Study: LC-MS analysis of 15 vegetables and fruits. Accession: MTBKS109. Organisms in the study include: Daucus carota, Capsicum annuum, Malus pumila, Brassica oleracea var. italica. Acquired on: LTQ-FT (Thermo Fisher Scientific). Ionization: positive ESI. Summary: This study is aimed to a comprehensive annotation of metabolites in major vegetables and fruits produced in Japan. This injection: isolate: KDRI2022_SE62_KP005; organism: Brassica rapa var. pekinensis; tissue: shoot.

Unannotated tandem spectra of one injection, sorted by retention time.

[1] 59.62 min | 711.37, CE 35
mz,intensity
267.04,408
347.18,69
365.10,95
382.98,999
478.14,43
576.05,46
593.98,97
692.15,51
693.14,38

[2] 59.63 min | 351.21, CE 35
mz,intensity
235.07,353
253.13,104
281.05,525
315.14,98
333.21,999

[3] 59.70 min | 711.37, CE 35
mz,intensity
266.38,39
267.04,429
347.25,78
365.18,110
382.34,162
383.12,999
478.08,40
576.02,57
594.04,110
692.09,64

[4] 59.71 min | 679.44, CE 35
mz,intensity
235.08,96
315.26,115
333.18,169
351.28,999
514.46,59
515.38,35
563.11,82
643.24,64
661.24,161

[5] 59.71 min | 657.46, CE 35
mz,intensity
207.03,90
313.28,87
341.02,109
371.30,95
380.91,171
383.19,117
466.31,53
485.42,56
494.53,50
495.57,123
509.13,61
516.32,93
525.80,76
536.28,873
540.37,52
541.01,87
555.67,117
559.55,150
570.06,175
580.49,175
582.19,76
590.13,53
609.42,77
610.94,142
621.06,125
639.34,999
640.80,59
649.21,144

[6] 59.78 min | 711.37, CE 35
mz,intensity
267.01,466
347.25,82
365.24,92
382.36,159
383.13,999
478.13,54
576.11,62
593.98,135
674.14,34
692.14,70
693.13,33

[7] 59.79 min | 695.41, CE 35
mz,intensity
251.12,52
331.25,67
349.29,35
367.19,999
677.25,38

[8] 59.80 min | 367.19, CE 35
mz,intensity
211.14,39
218.18,33
223.04,132
225.06,32
237.05,337
251.04,837
252.99,40
260.95,84
268.77,117
279.08,254
297.13,511
331.23,616
348.44,209
349.20,999

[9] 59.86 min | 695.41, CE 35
mz,intensity
251.11,54
331.19,56
349.14,46
367.18,999
677.33,53

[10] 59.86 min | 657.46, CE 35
mz,intensity
267.01,86
325.21,40
329.20,42
367.23,47
383.36,36
387.24,75
391.40,30
426.76,34
429.17,39
447.15,50
495.25,38
523.53,32
528.30,65
536.14,180
541.31,49
557.04,35
582.98,40
607.28,48
611.30,84
613.25,94
621.00,67
625.37,115
639.21,999
641.39,39

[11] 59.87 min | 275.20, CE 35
mz,intensity
90.88,50
104.99,97
118.98,114
120.99,44
130.93,90
133.03,185
135.04,46
144.96,196
147.07,221
149.05,66
157.03,67
159.00,276
161.02,144
163.06,46
169.05,61
171.07,104
173.02,197
175.11,51
183.07,87
187.05,63
197.15,89
201.00,55
215.12,73
229.13,175
233.17,54
239.21,396
247.19,115
257.15,999

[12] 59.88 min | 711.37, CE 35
mz,intensity
266.99,515
268.15,94
347.17,76
365.15,110
383.10,999
384.11,306

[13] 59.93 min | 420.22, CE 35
mz,intensity
126.84,79
136.98,898
144.90,38
153.87,135
230.86,317
248.85,916
265.90,38
284.00,999
349.07,56
357.03,35
367.12,30
384.70,38

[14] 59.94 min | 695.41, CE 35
mz,intensity
251.02,64
331.22,61
349.10,38
367.23,999

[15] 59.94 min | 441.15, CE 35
mz,intensity
204.10,42
229.13,33
293.16,34
305.04,107
339.08,66
351.44,33
367.87,142
369.19,59
383.09,38
395.39,42
397.20,999
405.13,92
422.19,42
423.27,83

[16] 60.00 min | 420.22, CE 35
mz,intensity
126.87,85
136.95,862
144.86,37
153.93,122
230.35,33
230.98,281
248.80,907
266.04,49
284.08,999
367.17,39
385.09,36

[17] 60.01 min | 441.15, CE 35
mz,intensity
261.08,31
281.13,36
303.13,41
305.07,121
367.66,62
369.28,88
379.77,35
380.81,72
386.07,38
387.44,54
397.14,999
423.24,172

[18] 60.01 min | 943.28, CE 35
mz,intensity
351.19,97
369.26,151
385.03,140
395.25,134
459.13,47
477.39,100
481.26,175
486.93,113
502.74,44
575.12,999
615.08,101
657.20,48
710.46,72
711.08,68
718.81,109
744.29,48
753.27,68
783.22,98
821.11,85
867.22,399
876.71,96
899.42,40
907.11,89
923.68,69
925.15,324
943.67,132

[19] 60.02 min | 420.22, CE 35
mz,intensity
126.77,75
127.82,56
137.00,887
138.07,775
144.93,83
145.94,40
153.92,138
154.85,115
230.91,276
231.98,203
246.38,36
248.31,194
248.99,653
249.96,684
266.87,48
284.00,999
285.07,790
357.11,44
358.15,38
363.37,32
367.98,77
371.09,60
383.28,55
385.44,74
401.67,54
403.26,147
404.34,35
412.89,33

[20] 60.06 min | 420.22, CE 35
mz,intensity
126.92,69
136.95,897
144.94,41
153.99,142
230.85,320
248.79,946
284.08,999
349.20,49
367.10,45
385.13,58

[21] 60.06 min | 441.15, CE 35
mz,intensity
304.89,77
367.65,100
381.41,38
397.20,999
423.36,103

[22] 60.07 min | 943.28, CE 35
mz,intensity
369.11,139
481.26,177
525.43,53
575.00,999
618.47,97
665.00,36
753.13,32
764.99,39
792.15,67
799.12,141
815.67,57
826.45,127
880.73,70
882.51,77
883.77,268
924.69,84

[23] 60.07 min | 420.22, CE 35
mz,intensity
126.97,172
137.01,999
138.04,912
154.10,208
154.98,147
183.91,54
228.08,47
230.83,338
232.10,221
242.12,41
247.92,130
248.92,806
249.96,863
257.15,61
263.45,64
266.80,52
283.97,983
285.08,914
339.15,45
347.01,69
350.11,67
368.27,94
375.20,52
385.57,45
393.17,79
403.20,147
404.56,186
412.86,46

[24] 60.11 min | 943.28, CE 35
mz,intensity
319.34,78
335.18,78
369.37,123
413.48,70
538.87,107
574.95,999
575.62,47
682.19,57
719.27,140
771.32,93
789.17,74
795.36,82
863.92,90
876.85,94
907.19,145
912.87,49
924.49,108
928.75,104

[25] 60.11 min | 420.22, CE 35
mz,intensity
126.85,84
127.84,73
137.00,899
137.95,788
144.95,66
153.88,166
154.88,111
230.92,154
232.02,251
241.16,50
248.32,241
248.97,884
249.85,882
266.32,60
283.97,992
285.06,999
324.20,58
348.94,78
350.04,50
358.13,72
363.30,43
368.04,163
377.14,59
385.93,202
402.10,87
403.15,224
404.08,66
406.78,133

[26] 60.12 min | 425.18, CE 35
mz,intensity
245.08,159
287.12,85
289.14,325
363.27,30
381.19,999
407.15,62

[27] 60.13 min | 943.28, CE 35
mz,intensity
411.42,496
440.31,726
556.96,321
575.87,999
641.28,445
719.40,278
720.36,539
754.01,695
808.91,360
856.62,632
869.72,244
890.60,574
897.96,492
925.96,320

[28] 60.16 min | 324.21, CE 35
mz,intensity
268.09,999

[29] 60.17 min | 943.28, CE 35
mz,intensity
291.06,327
318.13,407
574.68,674
575.33,233
729.44,363
745.07,591
782.22,381
854.31,541
908.30,999
926.34,410

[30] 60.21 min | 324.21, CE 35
mz,intensity
212.08,36
268.13,999
